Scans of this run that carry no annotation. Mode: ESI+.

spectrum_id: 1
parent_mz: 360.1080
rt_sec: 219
mz_array: [188.066, 225.091, 227.135, 230.087, 266.115, 300.120, 301.106, 316.133, 318.107, 330.135, 335.104, 342.107, 342.125, 342.144, 342.168, 343.139, 344.120, 344.147, 344.190, 345.154, 346.098, 346.141]
intensity_array: [468, 494, 448, 606, 429, 609, 510, 417, 469, 606, 530, 393, 574, 631, 810, 536, 595, 999, 616, 447, 461, 380]

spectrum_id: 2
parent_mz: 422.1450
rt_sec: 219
mz_array: [202.087, 230.116, 314.133, 336.158, 362.143, 366.142, 376.149, 376.181, 378.142, 380.162, 403.161, 404.119, 404.159, 404.193, 405.114, 405.145, 405.178, 406.132, 406.165, 407.150, 407.201, 408.142]
intensity_array: [230, 262, 222, 246, 459, 290, 327, 292, 529, 216, 391, 554, 526, 303, 373, 282, 396, 655, 999, 394, 290, 224]

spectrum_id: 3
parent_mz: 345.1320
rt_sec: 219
mz_array: [135.083, 161.059, 208.099, 272.125, 282.078, 284.131, 286.112, 299.110, 300.136, 301.085, 302.114, 316.093, 316.121, 326.093, 326.134, 327.110, 328.124, 328.168, 329.156, 330.117, 330.137, 330.174]
intensity_array: [302, 445, 362, 376, 505, 335, 315, 403, 311, 401, 299, 310, 327, 544, 999, 580, 461, 334, 413, 683, 430, 381]

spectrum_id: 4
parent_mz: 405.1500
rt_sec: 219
mz_array: [150.094, 263.173, 295.116, 344.203, 345.204, 356.217, 374.232, 375.237, 376.229, 387.124, 387.157, 388.114, 388.150, 388.174, 389.150, 390.132, 391.143]
intensity_array: [42, 30, 24, 33, 47, 32, 999, 235, 27, 33, 29, 29, 36, 22, 32, 59, 34]

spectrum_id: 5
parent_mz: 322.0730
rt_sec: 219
mz_array: [173.077, 224.094, 276.101, 277.104, 278.087, 278.110, 279.107, 279.123, 281.105, 294.116, 295.113, 304.104, 304.137, 305.124, 306.110, 306.140, 307.109, 307.139, 308.093, 308.126, 309.103, 322.069]
intensity_array: [421, 371, 545, 346, 464, 484, 445, 330, 355, 464, 321, 388, 469, 298, 999, 474, 810, 433, 409, 698, 390, 706]

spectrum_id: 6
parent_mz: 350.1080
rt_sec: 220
mz_array: [177.055, 269.099, 281.112, 292.124, 293.105, 295.112, 304.101, 306.117, 306.147, 306.219, 308.119, 321.117, 322.112, 331.110, 332.089, 332.127, 333.117, 334.100, 334.120, 334.144, 335.139, 336.131]
intensity_array: [949, 996, 693, 544, 492, 479, 715, 681, 599, 607, 999, 488, 510, 470, 757, 838, 999, 707, 848, 832, 624, 472]

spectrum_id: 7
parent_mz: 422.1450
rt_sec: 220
mz_array: [255.070, 305.118, 351.125, 361.121, 364.149, 366.142, 377.161, 378.128, 379.131, 380.154, 396.220, 404.122, 404.152, 405.095, 405.142, 405.178, 406.131, 406.167, 406.205, 407.124, 407.162, 408.123]
intensity_array: [345, 347, 473, 465, 472, 489, 498, 353, 346, 797, 377, 392, 950, 466, 999, 453, 841, 889, 469, 343, 599, 455]

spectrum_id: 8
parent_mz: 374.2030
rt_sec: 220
mz_array: [313.096, 314.132, 316.157, 328.143, 330.162, 331.109, 336.126, 346.161, 356.147, 356.220, 357.132, 357.153, 357.179, 357.221, 358.096, 358.124, 358.163, 359.100, 359.132, 359.166, 360.120, 360.148]
intensity_array: [225, 153, 111, 127, 106, 184, 136, 132, 181, 999, 191, 120, 150, 176, 106, 169, 229, 283, 171, 188, 214, 132]

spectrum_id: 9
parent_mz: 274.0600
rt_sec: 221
mz_array: [164.072, 214.071, 214.087, 216.102, 218.086, 218.116, 228.100, 232.099, 233.006, 233.036, 233.103, 241.067, 244.093, 245.106, 246.122, 255.111, 256.097, 257.097, 258.075, 258.105, 259.085, 260.087]
intensity_array: [81, 73, 90, 79, 93, 81, 141, 148, 76, 76, 77, 118, 105, 83, 101, 96, 999, 252, 118, 77, 332, 205]

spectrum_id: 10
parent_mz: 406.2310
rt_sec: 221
mz_array: [204.101, 205.104, 232.095, 261.123, 262.126, 289.116, 290.114, 307.128, 308.127, 348.121, 364.120, 374.232, 375.237, 387.170, 388.125, 388.155, 388.188, 389.143, 390.137, 390.168, 390.193, 392.132]
intensity_array: [999, 146, 57, 609, 166, 168, 70, 262, 50, 51, 50, 267, 59, 49, 82, 52, 76, 70, 134, 68, 84, 51]

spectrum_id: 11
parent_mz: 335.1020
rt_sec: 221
mz_array: [228.115, 288.131, 290.149, 292.089, 292.105, 307.109, 308.083, 308.124, 316.114, 317.087, 317.146, 318.117, 318.133, 319.083, 319.107, 320.090, 320.108, 320.122, 320.136, 321.100, 321.122, 335.102]
intensity_array: [125, 139, 177, 124, 122, 185, 150, 336, 207, 127, 191, 161, 131, 215, 178, 164, 251, 347, 198, 171, 170, 999]

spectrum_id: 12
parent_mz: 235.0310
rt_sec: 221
mz_array: [165.070, 176.068, 188.075, 190.112, 193.048, 193.074, 193.136, 195.087, 206.081, 207.067, 207.087, 208.081, 210.098, 211.072, 216.066, 216.107, 217.080, 218.080, 220.081, 220.098, 221.089, 222.082]
intensity_array: [198, 184, 282, 235, 266, 285, 224, 524, 200, 479, 999, 198, 372, 207, 244, 220, 229, 185, 350, 271, 301, 444]

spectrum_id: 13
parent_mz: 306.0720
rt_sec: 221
mz_array: [160.073, 204.101, 245.080, 247.080, 247.143, 248.095, 249.106, 264.099, 266.081, 277.128, 278.086, 280.093, 288.117, 288.136, 288.189, 289.119, 290.084, 290.115, 290.174, 291.086, 293.093, 306.072]
intensity_array: [251, 361, 238, 259, 385, 268, 236, 298, 315, 332, 282, 282, 693, 278, 795, 407, 263, 538, 255, 467, 225, 999]

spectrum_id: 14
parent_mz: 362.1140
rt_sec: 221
mz_array: [226.083, 278.071, 317.149, 319.114, 321.122, 322.149, 330.079, 335.108, 335.161, 336.159, 343.133, 343.172, 344.107, 344.156, 345.118, 345.148, 346.107, 346.126, 346.149, 347.107, 348.091, 348.131]
intensity_array: [335, 269, 307, 350, 243, 297, 264, 302, 999, 581, 324, 608, 512, 797, 299, 329, 277, 259, 434, 357, 561, 476]

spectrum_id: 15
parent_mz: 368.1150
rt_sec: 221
mz_array: [175.125, 308.125, 311.140, 321.102, 324.117, 325.107, 325.150, 326.103, 326.140, 327.142, 330.209, 349.154, 350.097, 350.137, 350.183, 351.140, 352.120, 352.153, 353.126, 353.154, 354.129, 354.171]
intensity_array: [317, 445, 299, 286, 413, 406, 285, 334, 640, 406, 875, 630, 566, 953, 293, 712, 799, 999, 336, 455, 537, 318]

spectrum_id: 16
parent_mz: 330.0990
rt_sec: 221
mz_array: [202.085, 214.127, 246.071, 258.111, 270.111, 272.137, 281.050, 283.109, 285.088, 288.084, 288.127, 294.186, 311.140, 312.122, 312.198, 313.090, 313.124, 314.106, 314.137, 315.097, 316.125, 330.098]
intensity_array: [245, 233, 235, 261, 361, 273, 261, 298, 296, 218, 363, 425, 303, 573, 471, 281, 219, 428, 470, 248, 379, 999]

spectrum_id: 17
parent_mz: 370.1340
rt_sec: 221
mz_array: [230.084, 254.085, 255.124, 310.145, 312.081, 312.122, 324.128, 326.148, 327.139, 328.119, 328.147, 330.207, 331.208, 352.120, 352.155, 353.114, 353.147, 354.095, 354.127, 354.146, 354.174, 355.131]
intensity_array: [216, 213, 215, 311, 269, 523, 284, 226, 257, 248, 336, 999, 317, 618, 612, 479, 467, 266, 528, 256, 458, 219]

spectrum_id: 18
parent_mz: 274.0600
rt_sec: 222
mz_array: [196.076, 202.084, 213.080, 214.085, 216.104, 217.083, 218.072, 224.071, 228.098, 230.082, 230.115, 232.089, 241.074, 242.082, 245.098, 246.116, 256.095, 257.101, 258.075, 258.109, 259.084, 260.089]
intensity_array: [62, 55, 53, 88, 66, 55, 57, 125, 65, 60, 69, 64, 95, 63, 55, 76, 384, 132, 204, 94, 999, 157]

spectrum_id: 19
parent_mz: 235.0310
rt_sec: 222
mz_array: [175.074, 176.072, 188.067, 192.071, 192.090, 193.044, 195.087, 203.080, 206.081, 206.117, 207.084, 207.116, 208.070, 208.102, 210.086, 211.066, 216.074, 218.080, 219.027, 219.062, 219.088, 222.058]
intensity_array: [254, 221, 281, 376, 256, 279, 676, 242, 479, 512, 999, 429, 300, 452, 234, 286, 440, 327, 291, 345, 339, 282]

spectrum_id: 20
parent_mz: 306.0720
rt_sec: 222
mz_array: [167.061, 183.071, 214.086, 245.092, 249.104, 252.102, 262.084, 264.082, 264.106, 265.068, 277.097, 277.123, 280.098, 287.145, 288.121, 288.197, 289.099, 290.096, 290.121, 291.087, 291.139, 293.103]
intensity_array: [169, 999, 159, 233, 918, 271, 199, 162, 159, 228, 242, 232, 168, 174, 219, 263, 162, 414, 175, 218, 225, 146]

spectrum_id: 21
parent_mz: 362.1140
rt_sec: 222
mz_array: [302.098, 308.155, 315.136, 318.160, 322.111, 329.125, 334.106, 336.120, 343.152, 344.109, 344.139, 344.154, 345.133, 345.152, 346.093, 346.110, 346.132, 346.159, 347.097, 347.137, 348.131, 362.117]
intensity_array: [172, 158, 159, 157, 245, 295, 234, 173, 537, 350, 216, 158, 189, 192, 183, 224, 195, 417, 158, 432, 385, 999]

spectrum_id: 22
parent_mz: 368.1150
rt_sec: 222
mz_array: [308.120, 308.136, 309.117, 310.106, 311.141, 312.121, 322.143, 325.119, 326.096, 326.137, 330.205, 335.144, 336.128, 349.123, 350.138, 351.128, 351.146, 351.164, 352.116, 352.153, 353.115, 353.143]
intensity_array: [188, 141, 272, 221, 151, 169, 205, 154, 194, 334, 999, 141, 278, 183, 687, 182, 145, 217, 618, 330, 187, 165]

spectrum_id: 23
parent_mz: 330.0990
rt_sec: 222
mz_array: [122.063, 136.078, 266.161, 270.113, 271.116, 272.090, 284.129, 285.164, 286.154, 294.187, 302.091, 311.144, 312.088, 312.123, 312.195, 313.115, 313.202, 314.106, 314.134, 315.089, 315.113, 330.094]
intensity_array: [119, 163, 168, 253, 129, 109, 126, 126, 118, 354, 114, 146, 113, 319, 999, 121, 376, 262, 146, 143, 141, 771]

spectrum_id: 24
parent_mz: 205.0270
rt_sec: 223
mz_array: [117.069, 145.065, 159.083, 162.068, 163.076, 164.063, 164.081, 176.105, 187.079, 190.059]
intensity_array: [141, 513, 66, 147, 999, 174, 158, 66, 93, 114]

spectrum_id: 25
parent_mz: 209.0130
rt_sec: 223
mz_array: [129.067, 141.070, 154.072, 163.104, 165.069, 167.063, 168.076, 169.048, 171.056, 180.082, 181.077, 182.061, 182.091, 183.063, 184.075, 185.084, 193.059, 193.074, 193.088, 195.054, 197.087, 198.079]
intensity_array: [268, 204, 208, 215, 384, 610, 546, 251, 207, 529, 999, 207, 334, 386, 784, 226, 407, 286, 290, 271, 218, 263]

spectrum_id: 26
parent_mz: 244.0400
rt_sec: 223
mz_array: [108.047, 187.090, 188.074, 188.103, 200.087, 202.088, 203.053, 204.999, 205.040, 215.070, 216.060, 216.103, 226.050, 226.087, 227.033, 227.073, 228.068, 228.093, 229.053, 229.071, 229.105, 230.086]
intensity_array: [193, 195, 250, 341, 203, 309, 201, 202, 207, 212, 367, 334, 564, 478, 243, 263, 350, 999, 223, 257, 212, 204]

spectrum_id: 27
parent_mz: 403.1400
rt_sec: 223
mz_array: [223.233, 269.130, 338.129, 348.103, 358.176, 360.141, 361.190, 364.120, 377.144, 384.153, 385.105, 385.152, 386.128, 386.150, 387.134, 387.168, 388.125, 388.156, 389.143, 395.388]
intensity_array: [313, 413, 315, 358, 463, 579, 355, 318, 399, 655, 366, 906, 371, 514, 418, 629, 999, 371, 363, 352]

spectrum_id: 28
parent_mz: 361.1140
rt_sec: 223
mz_array: [183.110, 200.093, 204.099, 271.106, 300.114, 301.083, 302.135, 304.117, 330.068, 333.150, 342.082, 343.121, 343.169, 344.144, 344.168, 345.120, 345.153, 346.116, 346.142, 347.107, 347.129, 361.113]
intensity_array: [273, 832, 333, 340, 247, 244, 236, 283, 253, 256, 239, 416, 304, 487, 230, 447, 323, 428, 227, 251, 239, 999]

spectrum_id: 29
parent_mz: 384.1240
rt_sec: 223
mz_array: [201.070, 323.139, 326.138, 338.147, 339.132, 340.099, 340.160, 341.117, 342.138, 342.208, 351.139, 365.153, 366.099, 366.133, 366.178, 367.125, 368.106, 368.140, 368.167, 369.109, 369.136, 369.168]
intensity_array: [505, 273, 378, 273, 287, 292, 554, 437, 383, 852, 281, 551, 387, 999, 311, 686, 403, 826, 315, 357, 432, 344]

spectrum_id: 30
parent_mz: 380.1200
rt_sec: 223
mz_array: [320.126, 324.121, 334.143, 338.128, 338.147, 348.130, 350.134, 352.143, 354.131, 361.138, 362.127, 362.145, 362.177, 363.111, 363.138, 364.117, 364.140, 364.169, 365.121, 365.152, 365.192, 366.130]
intensity_array: [685, 413, 417, 465, 522, 448, 486, 529, 409, 488, 770, 999, 417, 507, 902, 600, 500, 555, 446, 780, 447, 999]

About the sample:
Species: Lecanicillium psalliotae
Mass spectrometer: Xevo TQ MS
Run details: medium: coffee; strain: H35
Dataset: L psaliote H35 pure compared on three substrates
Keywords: Hyperparasite fungi
